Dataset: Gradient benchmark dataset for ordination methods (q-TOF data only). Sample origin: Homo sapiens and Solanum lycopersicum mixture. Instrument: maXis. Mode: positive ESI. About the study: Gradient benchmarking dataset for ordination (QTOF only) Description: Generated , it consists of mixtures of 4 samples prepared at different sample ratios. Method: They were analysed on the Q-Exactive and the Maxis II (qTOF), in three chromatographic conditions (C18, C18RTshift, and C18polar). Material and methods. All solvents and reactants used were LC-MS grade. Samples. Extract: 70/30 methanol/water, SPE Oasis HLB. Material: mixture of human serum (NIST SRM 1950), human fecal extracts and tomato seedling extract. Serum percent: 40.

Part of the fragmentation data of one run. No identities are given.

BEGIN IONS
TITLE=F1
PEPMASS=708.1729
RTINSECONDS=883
225.061 4
226.064 4
227.038 4
285.009 4
300.057 5
302.053 6
343.014 5
355.070 4
356.071 8
357.068 10
358.073 5
359.028 4
359.061 5
373.095 4
495.264 5
496.265 4
534.536 5
708.169 100
END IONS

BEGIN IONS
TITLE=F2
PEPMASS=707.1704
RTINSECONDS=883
223.063 7
224.063 4
225.049 5
285.010 6
286.010 3
287.008 5
299.060 6
300.064 4
301.059 5
355.068 9
356.069 10
357.067 15
358.069 4
359.026 3
360.029 4
361.028 7
371.103 3
707.168 100
END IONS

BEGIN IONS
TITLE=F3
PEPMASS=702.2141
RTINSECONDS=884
167.055 9
223.063 46
224.064 9
225.043 20
266.997 10
281.053 16
285.010 37
299.061 49
300.065 10
341.017 12
355.069 100
356.069 30
357.068 14
359.029 42
360.028 13
371.099 20
372.101 7
429.088 19
END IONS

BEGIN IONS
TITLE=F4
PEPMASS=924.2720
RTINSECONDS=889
167.055 10
223.062 21
281.048 13
285.009 30
297.083 9
299.061 44
300.060 11
341.019 9
355.069 100
356.070 29
357.068 26
359.027 47
360.030 10
371.103 31
429.093 39
430.089 23
445.121 16
922.015 29
END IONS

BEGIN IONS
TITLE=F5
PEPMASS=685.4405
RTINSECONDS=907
95.086 3
121.103 3
132.106 4
165.053 4
169.028 4
179.101 4
261.224 6
265.108 4
291.186 4
573.484 9
574.503 4
685.436 100
END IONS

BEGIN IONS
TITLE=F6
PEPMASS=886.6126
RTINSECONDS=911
115.077 6
123.116 5
181.080 6
323.145 6
323.276 10
339.271 6
341.280 13
357.281 21
358.288 5
492.303 10
494.327 100
495.327 49
496.334 8
571.274 5
593.277 6
END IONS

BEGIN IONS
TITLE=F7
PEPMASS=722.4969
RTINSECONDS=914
134.983 4
439.204 8
440.206 3
495.266 41
496.269 10
551.329 47
552.331 11
595.481 5
596.467 3
607.390 34
608.393 12
609.399 4
609.453 3
663.452 9
664.456 8
685.435 100
END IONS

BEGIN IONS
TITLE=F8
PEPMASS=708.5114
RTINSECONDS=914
383.143 4
439.201 23
440.210 10
495.203 4
495.263 100
496.265 36
497.268 4
551.326 92
552.330 41
553.328 9
607.392 67
608.398 30
609.402 8
647.418 4
663.452 48
664.395 4
664.462 23
665.465 9
END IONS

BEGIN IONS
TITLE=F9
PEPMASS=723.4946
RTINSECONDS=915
439.200 4
495.267 16
496.269 5
551.328 18
552.333 6
607.388 11
608.394 5
663.453 7
664.452 4
685.435 100
686.436 20
END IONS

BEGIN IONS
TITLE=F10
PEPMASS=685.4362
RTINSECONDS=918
685.435 100
END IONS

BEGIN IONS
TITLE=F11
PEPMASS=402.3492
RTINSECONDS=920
136.050 20
137.061 89
138.065 39
149.094 11
150.066 14
177.091 100
191.144 22
246.085 9
262.049 33
264.040 12
278.080 47
279.080 10
280.081 10
291.078 12
344.010 11
352.676 17
353.679 13
402.346 19
END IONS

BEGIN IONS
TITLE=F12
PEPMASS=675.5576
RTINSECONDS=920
135.118 6
147.115 9
149.135 13
161.133 9
189.162 7
221.154 8
229.194 7
247.171 11
247.241 7
265.255 8
275.202 10
283.261 6
311.271 9
321.258 5
339.273 10
357.278 100
358.282 27
435.280 6
END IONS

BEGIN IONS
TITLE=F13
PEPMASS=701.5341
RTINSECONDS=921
115.079 3
184.076 13
195.098 4
323.258 9
324.261 5
355.067 3
401.266 100
402.263 20
495.255 4
551.334 4
599.516 3
641.514 3
669.476 3
697.535 3
698.543 14
699.502 6
699.544 11
701.536 92
END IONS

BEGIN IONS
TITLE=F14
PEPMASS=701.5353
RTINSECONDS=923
125.020 5
323.255 7
401.266 100
402.270 19
403.278 5
495.263 3
599.493 5
698.540 8
699.540 3
701.531 81
END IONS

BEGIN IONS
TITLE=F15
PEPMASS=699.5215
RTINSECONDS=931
111.046 7
184.072 35
321.238 51
322.247 17
323.256 6
401.265 100
402.274 28
403.290 5
495.266 5
569.296 8
597.487 5
625.358 7
671.384 18
681.427 10
689.387 8
696.532 15
697.517 19
699.518 85
END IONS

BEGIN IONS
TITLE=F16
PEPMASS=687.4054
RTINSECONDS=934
685.435 100
END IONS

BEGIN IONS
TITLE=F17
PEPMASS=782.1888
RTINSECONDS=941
184.073 10
223.061 10
225.059 6
226.060 5
285.010 6
286.015 5
287.012 10
299.059 8
355.067 8
356.067 9
357.065 13
358.073 8
359.034 6
360.021 9
361.030 5
432.103 5
717.413 4
782.185 100
END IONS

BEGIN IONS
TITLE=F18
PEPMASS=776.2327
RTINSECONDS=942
167.055 8
223.064 33
225.044 15
281.050 17
285.010 27
297.084 11
299.062 53
300.064 13
341.021 13
355.070 100
356.069 36
357.069 18
359.028 45
360.028 16
371.102 23
372.099 7
373.096 8
429.089 18
END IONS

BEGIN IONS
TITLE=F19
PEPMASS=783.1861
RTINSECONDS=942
184.072 13
355.068 3
357.066 5
358.071 4
781.081 4
781.189 100
783.189 58
END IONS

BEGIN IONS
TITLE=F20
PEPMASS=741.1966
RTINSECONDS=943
147.066 11
149.046 20
167.056 36
225.042 22
239.096 27
281.052 24
299.061 100
300.061 20
301.057 13
341.016 12
344.974 32
359.029 62
360.028 20
361.027 17
415.034 29
461.287 22
648.425 11
739.547 70
END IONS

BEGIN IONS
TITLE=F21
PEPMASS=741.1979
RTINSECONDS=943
147.065 17
149.044 25
167.056 24
221.081 13
225.042 27
239.094 25
281.051 29
285.014 13
299.061 100
341.023 14
344.979 14
355.072 16
359.027 47
360.031 22
461.286 33
462.292 16
647.424 15
739.550 66
END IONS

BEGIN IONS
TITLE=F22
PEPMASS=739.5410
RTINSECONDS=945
149.045 20
167.058 18
239.092 16
281.048 9
299.060 52
344.983 18
359.035 14
415.030 11
454.304 10
461.295 43
462.276 10
583.324 8
591.349 9
647.420 9
680.533 8
736.488 8
736.537 11
739.547 100
END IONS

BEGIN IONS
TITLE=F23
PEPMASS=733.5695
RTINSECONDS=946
135.118 15
149.131 19
167.108 14
177.165 9
181.121 8
195.136 19
203.179 12
205.160 9
209.155 8
221.152 8
247.170 11
275.205 8
277.211 9
339.263 10
357.280 100
358.278 29
359.292 38
360.297 17
END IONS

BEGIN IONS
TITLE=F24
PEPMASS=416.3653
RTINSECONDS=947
123.081 4
150.069 23
151.075 100
152.081 12
177.089 5
191.107 26
192.112 4
416.366 18
END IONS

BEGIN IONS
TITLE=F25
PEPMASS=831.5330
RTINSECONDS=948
123.044 6
329.065 4
437.266 12
627.485 4
702.410 4
795.441 6
795.551 100
796.555 43
797.548 14
828.617 6
829.625 7
831.528 9
END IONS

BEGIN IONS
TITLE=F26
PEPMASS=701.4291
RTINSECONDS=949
117.091 3
153.062 3
173.133 3
184.073 4
197.082 3
255.127 4
259.135 3
419.268 3
642.506 3
643.533 7
644.527 4
671.359 7
697.391 3
699.531 7
701.430 100
END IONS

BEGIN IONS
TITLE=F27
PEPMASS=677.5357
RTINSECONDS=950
125.018 5
377.267 96
378.269 18
401.260 9
437.187 6
439.204 8
493.249 29
495.268 15
549.312 54
550.306 10
551.321 13
552.334 8
605.375 30
606.366 5
607.393 12
661.444 19
662.449 6
677.531 100
END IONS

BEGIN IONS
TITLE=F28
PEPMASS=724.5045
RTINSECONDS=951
493.243 4
495.269 13
496.275 3
549.314 7
550.311 4
551.328 11
552.329 3
605.375 10
606.379 4
607.392 6
661.435 10
662.446 3
663.452 4
679.450 4
685.434 100
686.379 3
686.437 27
687.443 4
END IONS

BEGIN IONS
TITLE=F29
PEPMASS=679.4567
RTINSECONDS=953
377.267 100
378.267 21
401.267 27
437.187 24
439.200 29
493.253 41
495.264 56
511.261 41
512.251 19
549.308 52
550.318 28
551.330 38
567.327 34
605.371 54
606.384 18
607.384 22
661.437 34
677.534 60
END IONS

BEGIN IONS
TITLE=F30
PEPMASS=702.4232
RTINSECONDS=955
81.071 2
175.149 2
184.073 3
195.101 2
403.280 5
417.269 2
418.264 1
544.399 2
643.530 1
699.527 1
702.433 100
END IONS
